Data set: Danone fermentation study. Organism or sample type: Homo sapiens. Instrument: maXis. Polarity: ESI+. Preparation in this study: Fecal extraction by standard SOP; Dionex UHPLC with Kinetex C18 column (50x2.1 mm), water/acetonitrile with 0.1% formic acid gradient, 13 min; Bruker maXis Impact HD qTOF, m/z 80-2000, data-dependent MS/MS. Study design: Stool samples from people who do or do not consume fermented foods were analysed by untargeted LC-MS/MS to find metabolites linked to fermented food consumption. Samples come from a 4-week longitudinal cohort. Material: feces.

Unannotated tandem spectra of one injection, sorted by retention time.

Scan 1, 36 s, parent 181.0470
181.047	100,
138.065	34,
155.056	16,
163.081	15,
95.048	15,
168.062	14,
134.035	14,
162.053	14,
120.064	13,
97.024	13,
109.064	13,
139.077	13,
159.969	13,
105.032	11,
134.094	11,
97.953	11,
137.081	10,
85.029	10,
123.043	10,
165.094	10,
170.958	10,
97.966	9,
108.044	9,
135.053	9,
148.038	9,
158.070	9,
118.066	8,
122.058	8,
137.003	8,
112.092	8,
163.119	7,
178.110	7,
141.956	7

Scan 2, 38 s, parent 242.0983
242.102	100,
138.057	19,
221.035	19,
197.021	13,
211.059	13,
196.133	12,
225.125	12,
196.150	11,
207.131	11,
151.099	11,
155.078	11,
81.032	10,
150.063	10,
181.055	10,
222.055	10,
239.051	10,
112.088	9,
121.059	9,
158.038	9,
208.980	9,
130.084	8,
159.050	8,
216.891	8,
223.048	8,
219.013	8,
130.048	8,
139.073	8,
174.072	8,
183.064	8,
198.074	8,
201.124	8,
137.104	7,
224.095	7,
223.095	7,
183.138	7,
191.019	7

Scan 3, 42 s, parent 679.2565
365.134	100,
337.103	47,
366.138	16,
338.109	12,
366.112	7,
123.082	5,
226.027	5,
220.853	4,
363.246	4,
207.896	3,
442.026	3,
519.063	3,
203.084	3

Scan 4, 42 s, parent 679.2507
365.136	100,
337.103	39,
366.138	16,
338.106	16,
337.069	4,
146.194	4,
366.102	3,
338.072	3,
573.597	3,
594.211	3,
438.089	3

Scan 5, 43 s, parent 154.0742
154.074	100,
114.044	40,
134.059	24,
93.036	13,
137.024	12,
149.018	12,
81.035	10,
96.051	9,
96.071	9,
80.058	9,
152.045	9,
137.103	8,
140.040	8,
108.013	8,
127.978	8,
137.066	8,
105.039	7,
96.034	7,
111.983	7,
135.099	6,
136.108	6,
131.969	6,
140.066	5

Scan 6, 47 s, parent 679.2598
365.136	100,
337.103	56,
366.140	18,
338.106	11,
367.143	4,
284.962	4

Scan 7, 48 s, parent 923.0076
923.013	100,
789.985	55,
677.976	48,
565.965	22,
247.932	19,
790.995	15,
545.956	13,
563.970	8,
319.936	8,
321.927	8,
229.921	8,
675.982	7,
433.939	7,
453.949	7,
566.970	6,
341.936	6,
320.915	6,
250.912	6,
543.958	5,
454.930	5,
299.927	5,
657.962	5,
175.991	4,
185.946	4,
227.930	4,
342.921	4,
411.943	3,
203.066	3,
328.967	3,
256.977	3,
431.947	3,
558.049	3,
586.955	3,
371.223	3,
340.910	3,
233.078	3

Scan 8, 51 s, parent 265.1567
265.153	100,
165.103	25,
118.150	7,
88.076	6,
129.063	5,
165.025	5,
259.101	5,
147.948	5,
204.056	5,
196.050	5,
118.945	5,
212.134	4,
256.031	4,
116.065	4,
124.066	4,
191.151	4,
239.969	4,
114.042	4,
155.066	4,
173.073	4,
206.101	4,
133.048	4,
138.038	4,
255.023	4,
150.091	4,
85.083	3,
214.998	3,
115.005	3,
207.056	3,
250.075	3,
115.069	3,
144.986	3,
234.961	3,
247.154	3,
124.041	3,
160.997	3

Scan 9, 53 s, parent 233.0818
145.035	100,
215.024	98,
225.100	73,
202.958	71,
112.991	69,
135.053	67,
216.098	67,
209.017	65,
96.018	63,
113.061	63,
153.952	63,
216.162	63,
117.055	60,
141.056	58,
200.059	58,
221.069	58,
130.084	56,
166.996	56,
214.989	54,
224.020	54,
211.052	52,
105.031	50,
209.073	50,
127.074	48,
167.032	48,
187.095	48,
197.080	48,
146.035	46,
178.083	44,
198.010	44,
151.974	42,
186.140	42,
181.090	40,
199.096	40

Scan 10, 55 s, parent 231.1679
105.034	100,
86.098	74,
231.172	64,
184.102	49,
181.059	48,
179.002	43,
184.132	42,
165.072	39,
152.099	38,
120.043	35,
208.115	35,
136.045	33,
138.132	33,
217.071	33,
124.071	32,
168.065	32,
174.055	32,
200.053	32,
214.056	32,
131.031	31,
150.068	30,
205.987	30,
216.098	30,
132.100	29,
143.033	27,
153.094	27,
185.066	27,
204.999	27,
83.048	26,
186.079	26,
117.073	25,
138.042	25,
149.026	25,
207.013	25,
187.042	24,
213.170	24

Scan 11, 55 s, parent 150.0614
105.034	100,
150.065	46,
106.034	19,
95.050	11,
140.950	7,
139.061	7,
138.034	6,
126.992	6,
133.084	6

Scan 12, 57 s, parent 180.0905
180.093	100,
171.086	68,
162.081	38,
173.049	17,
150.084	11,
132.896	11,
151.068	10,
141.052	9,
160.079	9,
153.051	9,
170.001	9,
137.029	8,
155.994	8,
95.972	7,
143.110	7,
133.016	6,
124.051	6,
125.022	5,
115.010	4

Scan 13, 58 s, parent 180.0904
180.091	100,
171.084	74,
162.081	16,
85.064	15,
171.061	15,
143.105	11,
124.048	10,
125.080	7,
174.979	7,
150.054	6,
173.049	6,
171.010	6,
171.204	6,
136.926	6,
144.061	5,
172.082	5,
175.029	5,
165.071	5,
164.069	5,
107.083	5,
159.004	4,
176.124	4,
171.036	4,
118.045	4,
147.038	4,
174.050	4,
156.007	3,
163.037	3,
165.044	3,
168.089	3

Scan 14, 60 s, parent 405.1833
245.067	100,
263.078	99,
199.065	47,
359.172	43,
235.086	21,
217.071	16,
405.182	15,
323.155	12,
341.162	11,
230.129	9,
227.061	9,
246.070	9,
315.127	8,
327.151	8,
373.161	8,
247.125	8,
328.122	8,
252.056	8,
345.122	8,
376.085	8,
160.990	7,
298.164	7,
177.059	7,
239.164	7,
403.166	7,
284.135	7,
361.169	7,
345.091	6,
359.033	6,
218.080	6,
237.075	6,
357.022	6,
84.084	5,
129.054	5,
200.061	5,
205.045	5

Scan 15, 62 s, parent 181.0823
181.080	100,
171.085	12,
159.969	9,
124.052	8,
131.971	5,
95.083	5,
146.047	4,
157.036	4,
162.204	4,
157.055	4,
162.078	4,
139.964	4,
142.064	4,
127.052	4,
123.066	4,
122.067	4,
156.967	3,
111.968	3,
138.088	3,
163.029	3,
134.099	3,
140.092	3,
163.069	3,
164.112	3,
165.090	3,
175.027	3,
97.967	2,
176.988	2

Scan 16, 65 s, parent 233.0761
233.078	100,
215.023	15,
197.016	14,
105.033	11,
179.010	6,
195.967	6,
162.971	6,
169.077	6,
153.066	5,
159.031	5,
75.035	5,
205.006	5,
207.113	5,
168.955	5,
190.081	5,
84.079	4,
148.057	4,
205.035	4,
160.912	4,
144.013	4,
175.013	4,
186.103	4,
163.943	4,
206.097	4,
114.059	4,
78.040	3,
188.092	3,
216.071	3,
106.035	3,
204.097	3

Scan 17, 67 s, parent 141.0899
97.064	100,
141.091	84,
123.081	16,
118.045	15,
98.066	7,
85.063	6,
113.969	6,
125.097	6,
81.069	6,
131.976	5,
116.970	5,
120.047	5,
107.085	4,
129.041	4,
97.992	4,
138.058	4,
99.044	3,
117.037	3,
130.055	3,
139.068	3,
120.953	3

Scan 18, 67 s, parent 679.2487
365.136	100,
337.104	51,
366.141	21,
338.110	12,
365.085	5,
338.060	5,
303.130	3,
534.200	3,
556.015	3,
149.063	3

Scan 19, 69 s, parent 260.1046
143.107	100,
198.110	65,
156.070	47,
138.095	46,
240.914	38,
118.062	36,
213.071	36,
158.120	33,
219.002	33,
230.145	33,
105.033	32,
148.113	31,
122.060	30,
150.047	30,
141.030	28,
233.080	28,
144.105	27,
213.131	27,
215.113	27,
132.100	26,
198.919	26,
206.202	26,
235.034	26,
161.068	25,
169.084	25,
176.100	25,
221.090	25,
191.926	23,
204.086	23,
245.115	23,
192.889	22,
191.055	21,
128.052	20,
178.951	20

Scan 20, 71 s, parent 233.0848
197.014	100,
81.031	49,
146.071	45,
130.037	41,
106.037	39,
125.098	38,
180.967	36,
168.047	35,
130.069	34,
163.070	34,
209.060	34,
155.061	32,
190.101	32,
199.214	32,
209.026	32,
215.013	32,
112.078	31,
188.106	31,
214.142	30,
216.102	30,
121.098	27,
187.032	27,
190.144	27,
119.088	26,
126.050	26,
168.103	26,
170.116	26,
191.946	26,
217.754	24,
227.072	24,
146.974	23,
173.071	23,
215.126	23

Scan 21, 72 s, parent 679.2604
365.135	100,
337.106	64,
366.140	28,
338.104	10,
605.839	4,
366.091	4,
365.066	3,
414.457	3,
435.047	3,
529.074	3,
367.169	3

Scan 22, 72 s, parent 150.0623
105.032	100,
150.061	69,
106.037	27,
122.020	21,
117.038	20,
126.933	15,
95.054	14,
108.082	12,
147.050	11,
142.056	10,
121.066	9,
147.984	7

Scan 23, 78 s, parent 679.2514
365.136	100,
337.103	55,
366.140	17,
338.106	13,
367.147	5

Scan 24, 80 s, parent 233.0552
209.066	100,
105.033	45,
100.081	40,
174.026	36,
199.004	35,
215.025	34,
129.049	27,
90.058	24,
197.013	24,
104.906	21,
192.980	20,
135.085	19,
168.046	19,
179.005	19,
210.949	18,
99.047	17,
144.115	16,
163.071	16,
160.974	14

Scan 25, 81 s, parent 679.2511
365.135	100,
337.107	47,
366.136	18,
338.106	17

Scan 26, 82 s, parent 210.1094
149.059	100,
105.034	16,
96.046	9,
191.143	8,
197.013	8,
165.096	8,
138.093	6,
163.024	6,
200.085	6,
149.109	5,
137.073	5,
87.080	5,
182.067	5,
199.037	5,
132.102	4,
191.100	4,
208.057	4,
89.055	4,
164.062	4,
123.082	4,
175.091	3,
127.080	3,
193.087	3

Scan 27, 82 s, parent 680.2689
365.134	100,
337.107	36,
338.109	23,
366.135	16,
339.114	5,
567.671	4,
367.146	3,
286.117	3,
489.279	3,
539.127	3

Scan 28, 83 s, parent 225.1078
225.110	100,
105.033	13,
166.114	11,
97.063	7,
196.142	7,
199.062	7,
196.977	7,
221.034	6,
117.034	6,
126.055	6,
140.025	6,
135.051	6,
191.016	6,
209.015	6,
209.116	6,
156.982	5,
157.042	5,
210.087	5,
159.972	5,
164.141	5,
208.100	5,
150.095	4,
136.933	4,
97.969	4,
108.043	4,
197.128	4,
124.074	4,
188.104	4,
200.972	4

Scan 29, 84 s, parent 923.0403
789.993	100,
565.960	50,
677.975	48,
321.933	30,
247.932	23,
250.912	18,
790.980	16,
319.935	14,
545.951	14,
245.940	13,
453.948	13,
678.982	12,
675.979	10,
341.931	9,
657.975	8,
431.949	8,
320.915	8,
433.940	7,
769.967	7,
248.917	7,
229.915	7,
243.938	6,
340.927	6,
454.933	6,
789.883	6,
807.998	6,
359.947	5,
411.938	5,
339.937	5,
546.982	5

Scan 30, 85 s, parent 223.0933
223.092	100,
122.096	12,
208.952	8,
216.974	7,
208.092	7,
113.962	6,
196.054	6,
190.987	6,
179.071	5,
168.998	5,
83.094	5,
153.981	5,
190.049	5,
159.088	5,
220.025	4,
220.054	4,
182.985	4,
187.102	4,
190.966	4

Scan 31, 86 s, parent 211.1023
149.058	100,
105.034	35,
165.101	21,
193.095	13,
168.016	10,
97.070	10,
183.122	8,
209.074	8,
125.991	8,
147.086	7,
133.077	7,
166.094	7,
106.035	5,
121.076	5,
165.131	5,
182.100	5,
186.933	5,
191.108	5,
200.020	5,
201.004	5,
135.093	5,
158.900	5,
83.081	5,
110.061	5,
95.047	5,
195.122	5,
169.056	4,
84.956	4

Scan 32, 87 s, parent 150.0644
105.034	100,
150.062	70,
111.098	13,
147.057	13,
132.003	11,
138.038	10,
96.051	9,
146.031	8,
106.046	6,
97.989	5

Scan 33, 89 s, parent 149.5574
105.034	100,
106.033	15,
134.015	12,
113.059	11,
127.054	9,
122.024	8,
128.024	8,
138.053	8,
125.018	8,
131.058	7

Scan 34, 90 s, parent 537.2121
337.104	100,
338.105	24,
225.106	15,
223.090	6,
339.109	4

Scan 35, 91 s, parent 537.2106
337.106	100,
338.113	24,
225.111	12,
223.094	9,
149.061	3,
337.046	3,
339.107	3

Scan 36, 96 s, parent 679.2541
365.136	100,
337.105	64,
366.141	32,
338.107	14,
339.104	4

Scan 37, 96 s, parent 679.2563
365.137	100,
337.104	35,
366.136	25,
338.111	12,
517.196	3,
243.098	3

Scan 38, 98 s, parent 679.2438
365.137	100,
337.105	52,
366.142	28,
338.108	9,
367.138	3

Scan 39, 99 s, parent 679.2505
365.135	100,
337.102	43,
366.139	21,
338.105	8,
367.136	4

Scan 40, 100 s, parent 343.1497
163.075	100,
164.077	26,
105.033	25,
137.070	6,
189.052	6,
221.087	5,
181.046	5,
195.014	5,
165.081	4,
216.021	4,
106.036	4,
281.884	4,
284.993	4,
198.116	4,
148.081	3,
165.053	3,
211.099	3,
218.052	3,
292.075	3,
267.130	3,
297.182	3,
302.085	3,
341.168	3,
191.974	3
